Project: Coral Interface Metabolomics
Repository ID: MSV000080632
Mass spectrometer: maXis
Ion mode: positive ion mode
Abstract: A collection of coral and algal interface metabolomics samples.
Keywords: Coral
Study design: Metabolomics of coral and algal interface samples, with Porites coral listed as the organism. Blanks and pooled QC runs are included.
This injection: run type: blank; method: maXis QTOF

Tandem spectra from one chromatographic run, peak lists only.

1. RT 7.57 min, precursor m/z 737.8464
197.072  14
254.828  22
258.810  16
312.782  15
357.868  27
359.867  19
360.833  45
361.865  39
362.828  100
364.440  16
364.825  33
365.785  30
366.816  15
367.782  29
368.806  18
372.706  14
395.253  15
416.882  19
420.788  31
444.875  16
452.780  14
706.098  15

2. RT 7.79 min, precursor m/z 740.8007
254.825  17
309.817  30
310.339  17
314.779  30
316.782  22
338.799  18
357.888  16
361.870  16
362.827  26
364.825  60
365.783  24
366.824  39
367.782  100
369.781  43
370.745  16
415.828  22
420.790  27
422.782  24
423.745  19
424.783  23
428.731  15
475.778  20

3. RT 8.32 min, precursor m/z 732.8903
164.926  16
249.865  14
256.820  23
299.906  17
304.865  21
310.865  19
323.878  16
345.126  14
352.910  33
354.913  27
355.873  27
356.910  23
357.198  14
357.871  100
359.873  31
360.832  47
362.836  21
364.832  14
413.832  14
415.828  18
552.064  14
553.976  14

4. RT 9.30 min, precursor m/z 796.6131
111.914  12
119.985  15
168.034  12
184.073  100
186.018  13
198.980  13
215.062  14
256.818  11
263.158  12
290.092  18
315.112  11
315.200  14
334.070  11
352.132  11
372.735  11
373.162  13
376.749  11
377.201  15
392.235  13
402.741  12
536.900  11
793.592  11

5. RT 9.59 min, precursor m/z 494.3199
49.003  13
103.040  11
147.120  19
161.127  11
167.083  12
168.035  11
195.013  15
242.285  12
244.841  15
253.041  68
254.041  20
255.059  15
270.324  15
301.798  13
309.105  100
310.103  42
327.115  16
350.130  12
365.167  52
366.191  19
420.226  15
421.236  18

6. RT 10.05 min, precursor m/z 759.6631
198.861  16
254.825  19
256.817  25
258.815  28
330.755  21
337.101  18
371.258  15
374.733  32
383.767  17
387.767  16
428.702  19
430.692  41
432.697  23
434.688  23
436.688  24
488.657  46
490.654  100
492.651  52
545.657  16
546.614  31
548.614  34
604.578  16

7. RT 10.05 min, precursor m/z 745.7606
256.822  33
258.818  23
314.779  19
316.775  18
366.820  17
367.784  31
369.783  28
370.742  47
371.778  47
372.740  100
373.768  17
374.738  45
376.732  23
420.784  22
422.778  22
425.744  37
427.741  20
428.304  17
428.697  25
429.743  29
430.697  20
462.993  17

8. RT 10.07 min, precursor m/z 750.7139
120.053  14
123.044  14
196.864  16
254.822  15
256.818  39
314.782  13
371.778  25
372.735  18
374.740  35
376.737  27
378.717  16
425.771  13
427.740  19
428.700  27
430.696  100
432.691  80
457.376  14
481.700  26
482.739  16
485.692  17
486.660  15
488.659  25

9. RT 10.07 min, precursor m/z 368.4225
90.972  13
124.087  15
138.910  24
157.838  15
160.098  15
167.036  11
186.081  11
198.864  23
223.133  16
235.101  13
258.820  12
286.155  12
307.094  11
311.155  13
312.331  11
323.174  13
324.329  15
326.118  13
327.253  11
345.225  12
347.300  13
368.424  100

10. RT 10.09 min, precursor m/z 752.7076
124.092  16
254.828  25
256.819  18
370.766  14
372.742  23
374.736  62
376.734  18
377.834  18
425.741  18
428.694  26
429.732  26
430.698  100
430.749  18
432.690  80
434.694  25
436.677  18
483.696  32
485.692  35
486.661  32
488.653  45
490.652  39
536.700  15

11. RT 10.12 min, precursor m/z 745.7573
115.113  17
196.863  18
312.783  17
314.779  29
316.770  26
318.769  22
364.824  18
367.778  40
369.779  37
370.745  35
371.781  25
372.739  100
374.737  52
376.729  19
422.783  22
423.743  35
425.739  39
427.737  63
430.694  42
455.241  19
477.783  26
480.735  36

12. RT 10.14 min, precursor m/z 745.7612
80.945  23
256.820  24
314.782  19
365.792  19
366.825  24
367.783  20
369.781  43
370.742  35
371.779  36
372.737  100
374.734  42
423.744  22
424.786  22
425.739  60
427.738  29
428.701  53
430.699  32
473.780  19
477.780  21
478.742  22
480.744  23
481.702  20

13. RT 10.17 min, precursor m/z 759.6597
178.933  15
198.862  18
254.828  21
256.822  38
312.782  16
313.175  16
355.881  17
370.740  17
374.735  19
390.853  16
428.705  26
430.694  34
432.699  40
434.691  49
436.690  24
486.652  26
488.657  62
490.652  100
492.652  75
544.612  34
546.609  15
548.609  54

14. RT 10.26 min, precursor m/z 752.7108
198.861  10
249.262  10
254.824  22
280.924  10
315.085  9
372.735  21
374.731  24
376.730  22
382.949  10
428.700  31
429.734  12
430.697  48
432.693  100
434.691  25
436.697  13
482.744  11
485.699  28
486.657  23
487.685  13
488.654  32
544.609  10
634.951  11

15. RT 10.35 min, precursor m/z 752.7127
254.827  24
256.823  16
258.822  24
370.739  19
372.739  45
374.729  40
376.732  34
402.370  14
427.737  36
428.699  49
429.736  26
430.698  97
431.735  14
432.694  100
434.692  40
482.743  23
483.697  29
485.700  26
486.657  45
487.691  26
488.657  39
490.652  48

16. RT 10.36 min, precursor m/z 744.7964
256.820  18
312.779  14
314.778  19
316.773  24
364.820  28
365.783  14
367.783  36
369.777  30
370.738  33
371.779  30
372.736  100
374.734  43
418.787  15
420.785  14
422.781  26
423.737  21
424.779  18
425.743  40
427.742  43
428.701  27
430.698  29
478.753  16

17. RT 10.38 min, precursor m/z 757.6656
198.859  14
219.075  12
256.821  44
258.813  13
316.777  14
372.733  14
376.731  13
386.720  16
428.705  12
429.748  12
430.696  29
432.691  44
434.690  19
486.655  27
488.654  73
489.702  12
490.652  100
491.700  13
544.617  13
546.611  51
548.619  14
602.560  13

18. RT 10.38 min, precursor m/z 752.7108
198.857  19
254.822  33
260.816  15
370.735  21
372.737  36
374.728  21
376.735  27
378.726  16
427.730  19
428.702  31
429.733  22
430.696  100
432.693  78
434.692  40
436.692  13
481.702  14
482.735  20
483.698  25
484.733  17
485.694  41
486.652  48
488.654  62

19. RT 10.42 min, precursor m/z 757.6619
196.865  21
254.821  31
256.824  25
314.785  20
328.758  19
372.743  26
374.734  25
376.731  27
428.700  27
430.700  51
431.746  25
432.693  57
434.691  44
436.685  24
486.656  62
487.685  18
488.655  97
489.686  17
490.656  100
544.612  19
546.614  20
548.611  37

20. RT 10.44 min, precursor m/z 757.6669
80.944  12
198.862  12
254.825  28
256.820  32
258.814  14
314.777  12
370.744  11
372.734  19
374.731  12
428.698  18
430.694  28
432.693  32
434.691  34
436.682  28
486.653  18
488.654  43
489.699  13
490.652  100
492.651  44
544.613  22
546.612  26
548.619  16

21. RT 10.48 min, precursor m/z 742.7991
254.821  25
312.784  19
314.778  23
360.817  19
362.826  29
364.822  32
365.787  22
366.824  39
367.785  85
369.780  83
370.741  100
371.773  54
372.736  46
373.764  19
374.737  23
418.793  21
420.795  24
424.782  23
425.743  41
473.791  28
477.779  25
480.741  39

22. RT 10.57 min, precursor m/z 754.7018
254.822  26
256.821  31
314.783  14
372.738  25
374.734  31
376.741  17
378.727  26
428.698  30
430.699  100
432.694  94
433.731  13
434.692  66
436.689  19
486.658  33
487.687  27
488.657  70
488.698  24
490.653  75
492.651  23
538.711  18
544.621  13
546.611  22

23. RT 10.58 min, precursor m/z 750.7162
223.097  10
254.825  11
256.819  25
314.774  14
316.774  11
372.738  42
374.735  52
376.732  16
425.737  11
427.739  23
428.700  31
429.731  12
430.700  78
430.785  12
432.693  100
434.688  24
480.737  20
483.694  25
485.701  29
486.662  34
487.689  13
488.661  37

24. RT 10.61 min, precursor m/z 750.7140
198.865  13
233.030  11
254.824  21
258.821  10
369.776  10
370.747  13
372.740  34
374.735  71
376.733  27
424.786  10
427.736  14
428.702  22
429.732  11
430.699  100
432.695  59
434.687  32
483.700  28
485.702  18
486.661  20
487.686  11
488.657  30
490.662  9

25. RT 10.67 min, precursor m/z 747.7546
196.863  13
256.821  14
314.775  19
369.780  36
370.743  36
371.778  28
372.738  69
374.736  53
376.738  21
423.746  20
424.781  13
425.740  30
427.742  38
428.697  66
429.733  19
430.695  100
432.694  32
477.779  23
480.744  19
481.701  17
482.738  19
485.706  13

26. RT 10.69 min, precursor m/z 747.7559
196.863  17
254.829  21
256.821  17
314.776  21
316.775  20
369.782  23
370.740  54
372.739  100
374.734  67
376.732  24
422.782  21
423.745  34
425.740  26
427.735  41
428.699  93
430.699  66
432.693  45
478.742  32
480.750  20
481.698  19
482.732  20
486.660  22

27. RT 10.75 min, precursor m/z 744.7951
254.821  21
256.819  20
312.782  37
314.779  31
316.779  24
367.783  100
368.820  24
369.781  52
370.745  44
372.739  98
374.737  53
418.787  24
420.800  23
422.778  28
423.746  47
424.778  29
425.741  37
427.738  33
428.698  42
430.701  21
478.750  21
531.763  19

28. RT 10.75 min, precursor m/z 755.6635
193.090  12
254.824  29
258.818  16
370.742  16
372.735  16
374.738  13
376.727  16
428.699  19
430.697  51
432.694  47
434.688  71
436.685  22
483.707  13
484.743  14
485.698  12
486.657  25
487.695  17
488.653  100
490.652  45
492.652  38
540.703  12
546.613  14

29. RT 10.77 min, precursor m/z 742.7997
254.827  17
312.785  27
314.777  40
316.774  23
318.770  18
364.829  25
365.784  32
366.820  20
367.780  46
368.817  17
369.775  100
370.739  46
372.742  46
374.731  25
420.787  25
422.782  67
425.742  34
428.697  28
473.790  19
475.781  17
476.742  26
557.189  18

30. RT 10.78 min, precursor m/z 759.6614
196.864  14
254.826  40
256.818  27
258.816  27
362.901  15
372.737  26
374.733  32
428.699  16
430.694  38
432.694  33
434.688  32
485.689  22
486.657  15
488.653  85
489.686  17
490.651  100
544.617  19
546.614  96
547.645  16
548.609  60
550.604  48
602.574  15

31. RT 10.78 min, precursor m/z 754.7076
196.869  17
198.856  27
254.821  31
274.830  14
312.782  16
370.733  14
372.739  26
374.733  16
376.731  31
427.746  21
428.696  22
429.733  14
430.695  100
432.694  96
434.686  71
436.684  21
485.700  20
486.658  22
488.656  88
490.652  77
544.619  22
546.613  14

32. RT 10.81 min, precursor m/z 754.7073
198.862  14
256.822  20
295.269  12
312.774  15
370.748  22
372.744  19
374.733  15
376.744  13
428.700  26
430.697  53
432.697  64
434.691  66
438.681  14
485.697  39
486.661  46
488.657  100
490.655  66
492.651  24
541.667  12
544.621  14
545.658  12
546.611  12

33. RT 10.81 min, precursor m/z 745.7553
254.825  20
316.776  47
364.817  23
367.785  44
369.779  63
370.742  50
371.774  31
372.739  100
374.734  68
376.734  31
418.784  20
422.784  35
423.741  18
425.743  49
427.738  50
428.698  64
429.743  24
430.699  44
478.745  27
481.703  19
482.743  27
484.727  21

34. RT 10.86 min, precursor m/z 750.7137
196.867  12
254.824  29
256.819  16
314.783  11
371.773  14
372.740  27
374.739  35
376.731  33
425.736  13
427.741  20
428.701  22
430.698  100
432.693  69
434.693  13
482.741  18
483.702  21
485.694  26
486.664  17
487.693  13
488.657  16
536.707  13
538.698  19

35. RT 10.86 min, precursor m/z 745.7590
258.814  25
314.778  26
316.776  29
365.786  31
367.782  27
369.778  55
370.741  93
371.783  29
372.740  100
374.737  54
420.785  24
423.750  53
424.778  45
425.740  63
427.740  34
428.703  74
429.734  23
430.693  75
476.743  40
477.797  27
480.738  53
481.701  26

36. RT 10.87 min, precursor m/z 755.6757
71.086  8
198.862  21
254.823  17
256.822  31
312.783  13
318.779  12
372.743  25
374.736  22
376.730  11
428.700  34
430.700  42
432.694  63
434.693  36
438.687  11
486.661  25
488.658  100
490.653  68
492.653  30
538.709  8
544.621  11
546.613  11
551.322  8

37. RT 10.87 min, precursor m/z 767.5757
254.830  25
256.822  20
363.019  17
370.738  26
430.704  20
432.695  23
490.151  20
496.713  18
544.608  19
546.620  43
548.616  24
550.609  85
552.603  35
554.604  36
556.598  19
604.574  59
606.574  66
608.569  100
610.564  27
660.535  19
662.541  18
664.531  22

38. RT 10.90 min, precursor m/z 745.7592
200.859  21
254.820  20
256.822  32
312.782  21
314.777  20
318.777  20
367.782  39
369.781  36
370.742  44
371.776  37
372.738  100
374.735  51
425.743  72
425.797  20
427.739  41
428.696  51
429.733  24
430.699  37
475.784  22
476.745  22
480.742  22
483.697  22

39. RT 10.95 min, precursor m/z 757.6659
254.820  19
256.820  32
258.818  33
316.776  12
328.889  12
370.739  18
372.734  29
427.918  12
428.703  28
430.700  30
432.695  55
434.691  44
436.694  32
486.654  32
487.694  16
488.657  80
490.652  100
543.666  13
544.622  24
545.651  12
546.615  44
548.613  29

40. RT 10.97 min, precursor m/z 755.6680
196.864  14
236.796  13
254.825  47
256.822  43
312.783  17
314.783  19
370.738  27
372.744  23
374.741  29
376.735  14
428.699  32
430.698  79
432.693  89
434.694  68
436.690  20
485.700  22
486.654  37
488.655  100
490.654  78
541.671  25
544.611  16
546.618  16

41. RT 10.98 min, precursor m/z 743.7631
254.826  14
316.774  22
364.823  19
365.788  26
367.784  41
369.779  49
370.745  30
371.780  19
372.738  100
374.736  15
376.740  15
420.784  22
421.914  16
422.785  26
423.743  20
424.775  19
425.740  22
427.737  18
430.688  16
475.790  13
477.773  14
478.750  19

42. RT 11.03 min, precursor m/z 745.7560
254.821  38
258.817  19
314.782  17
316.777  23
365.787  24
367.782  55
369.783  70
370.738  49
371.773  45
372.737  100
374.735  34
376.732  26
420.782  20
422.781  34
423.734  29
424.814  19
425.740  36
427.739  54
428.694  56
429.732  22
430.694  26
480.737  31

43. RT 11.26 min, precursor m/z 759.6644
196.863  47
254.826  18
256.819  28
258.817  23
372.740  29
374.737  40
376.732  19
428.700  22
430.696  42
432.695  32
434.698  38
436.691  19
486.660  19
488.658  75
490.653  100
494.651  22
544.617  30
544.715  20
546.612  81
548.612  62
550.608  38
602.563  31

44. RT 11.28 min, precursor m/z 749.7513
133.089  22
152.004  22
256.814  20
369.778  23
370.743  40
372.739  80
374.662  22
374.736  85
423.757  20
425.743  25
427.737  42
428.697  100
429.737  47
430.697  96
432.693  64
434.691  25
480.743  23
481.704  37
483.696  25
485.692  33
486.652  36
487.696  22

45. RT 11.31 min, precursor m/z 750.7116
214.265  14
254.824  27
258.820  14
314.781  16
316.782  12
370.743  18
372.738  54
374.734  72
376.736  43
425.739  18
427.737  30
428.704  49
429.738  26
430.699  100
431.731  12
432.696  56
434.693  31
478.752  13
481.714  12
483.700  16
486.661  20
488.657  46

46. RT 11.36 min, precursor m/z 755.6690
254.824  24
312.778  13
318.779  13
370.735  12
372.737  13
374.734  19
376.734  34
427.735  15
428.698  19
430.696  67
432.694  52
434.692  56
436.683  17
485.695  27
486.657  36
487.692  15
488.657  100
490.652  93
494.651  15
543.656  16
544.621  15
546.616  35

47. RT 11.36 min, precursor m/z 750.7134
256.818  11
261.106  10
312.787  11
312.834  11
316.775  14
370.740  13
372.738  16
374.736  15
376.727  20
425.744  11
427.735  15
428.701  41
429.735  13
430.698  100
431.734  11
432.692  70
434.691  16
483.700  25
485.695  21
486.663  28
488.658  43
720.490  11

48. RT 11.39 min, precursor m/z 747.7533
254.824  18
256.823  15
258.820  21
314.782  19
316.775  32
369.781  28
370.741  46
371.779  19
372.739  100
374.734  57
422.787  15
423.745  17
425.738  60
427.741  54
428.702  30
429.737  20
430.700  52
432.697  27
434.694  16
478.748  16
482.749  16
483.700  35

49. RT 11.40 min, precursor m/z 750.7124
196.869  13
254.822  21
256.824  16
370.742  23
372.740  48
374.736  50
376.738  21
378.726  14
427.741  24
428.701  22
428.750  16
429.737  21
430.698  100
432.695  81
434.693  25
481.704  22
482.733  16
483.693  21
485.703  12
486.663  21
488.657  34
490.650  26

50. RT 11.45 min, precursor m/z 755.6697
186.122  12
254.830  21
256.821  44
258.818  27
314.772  18
316.777  12
370.739  12
372.739  23
374.735  20
376.733  14
428.694  31
430.695  66
432.694  80
434.691  61
435.906  12
486.661  29
488.654  100
490.654  76
492.651  42
541.657  13
546.612  36
548.613  13

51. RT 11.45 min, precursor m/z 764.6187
200.860  19
254.826  35
256.823  29
258.821  26
372.737  25
374.733  33
386.715  22
428.702  45
430.694  37
432.697  73
434.691  22
436.688  18
486.659  23
488.653  41
490.652  63
492.652  47
546.615  29
548.610  100
550.606  56
552.605  41
604.566  19
606.576  29

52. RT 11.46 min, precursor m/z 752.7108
158.838  14
196.865  17
198.861  17
254.824  14
256.819  14
370.745  15
372.745  28
374.735  26
376.736  29
427.746  18
428.701  32
429.742  14
430.698  85
432.695  100
434.690  50
436.690  40
483.696  15
486.657  54
487.696  22
488.659  65
490.653  20
541.657  18

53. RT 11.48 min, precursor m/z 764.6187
254.822  67
256.822  40
258.816  29
312.786  25
316.778  28
372.738  37
374.736  46
390.713  20
430.700  34
432.689  45
434.688  29
486.659  27
488.653  43
490.654  50
492.652  36
544.610  25
546.616  36
548.613  93
550.609  100
554.602  32
604.571  21
606.568  62

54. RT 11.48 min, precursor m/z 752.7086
95.057  9
176.065  10
196.866  11
198.862  10
256.816  24
258.814  15
370.737  11
372.740  13
374.733  27
376.733  21
428.700  38
429.733  18
430.697  48
432.693  100
434.689  48
483.702  13
485.699  25
486.666  40
487.694  18
488.659  52
490.652  33
544.638  10

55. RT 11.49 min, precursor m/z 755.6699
254.824  23
256.821  21
258.813  15
370.739  28
372.738  38
378.731  19
428.699  32
429.732  16
430.697  52
432.696  72
434.691  81
436.692  17
483.693  14
485.698  29
486.657  40
488.655  100
489.682  15
490.653  87
492.653  34
541.649  20
544.622  26
546.612  23

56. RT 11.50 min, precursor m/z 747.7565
190.064  19
254.824  24
258.819  39
260.823  28
314.774  23
367.781  63
369.783  23
370.745  33
371.776  21
372.736  100
374.737  48
376.729  25
423.748  20
425.736  45
427.738  56
428.700  64
429.739  31
430.695  100
432.692  53
478.748  48
482.739  24
483.694  29

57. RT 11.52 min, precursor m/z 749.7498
254.828  14
316.774  16
369.784  18
370.738  28
372.740  75
374.738  47
376.730  14
378.730  17
425.741  33
427.739  44
428.701  87
429.734  49
430.697  77
430.748  13
432.691  100
434.691  16
480.738  19
482.740  15
483.699  20
485.695  14
486.660  25
488.654  18

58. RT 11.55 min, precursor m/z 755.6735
196.867  31
254.823  21
256.819  36
314.781  21
316.780  18
370.735  18
372.739  29
374.735  24
428.701  33
430.699  44
432.696  70
434.690  91
436.693  28
485.696  18
486.660  25
488.654  100
490.654  93
492.658  34
541.662  16
544.617  18
546.607  43
548.610  14

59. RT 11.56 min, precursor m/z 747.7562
147.053  15
175.135  12
198.857  14
235.257  12
256.818  13
369.779  30
370.743  25
371.778  22
372.737  100
374.738  49
376.744  21
376.805  11
383.386  12
425.742  53
427.740  46
428.702  55
429.737  16
430.696  81
432.698  33
480.739  23
481.696  14
483.706  18

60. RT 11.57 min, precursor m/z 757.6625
198.861  14
200.864  12
254.827  13
256.822  16
314.783  12
370.742  18
372.739  34
374.734  31
428.695  18
430.692  41
432.695  45
434.690  33
436.688  32
438.679  18
485.700  22
486.663  25
488.658  61
488.796  11
490.654  100
544.619  16
546.612  46
548.611  38

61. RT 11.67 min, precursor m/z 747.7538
198.860  18
254.821  19
256.816  25
367.780  21
370.739  75
371.777  20
372.735  100
374.733  79
422.783  15
424.775  29
425.741  40
427.734  29
428.696  24
429.733  44
430.695  57
432.690  45
478.745  27
480.739  35
481.703  24
483.696  20
485.693  27
486.925  15

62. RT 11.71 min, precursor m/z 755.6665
147.016  13
198.862  15
254.823  37
256.820  38
258.820  19
312.781  15
370.741  18
372.741  16
374.731  18
428.696  31
430.694  32
432.693  94
434.689  38
436.687  15
436.765  14
485.691  20
486.654  60
487.692  16
488.656  100
490.654  82
543.654  15
546.611  42

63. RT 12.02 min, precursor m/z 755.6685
80.944  13
254.825  26
316.774  14
372.735  16
374.735  20
376.735  16
428.695  20
429.726  13
430.699  47
431.732  18
432.693  53
434.689  43
436.697  19
485.698  15
486.663  27
487.693  21
488.655  100
490.651  75
492.652  49
541.668  18
544.604  13
546.612  21
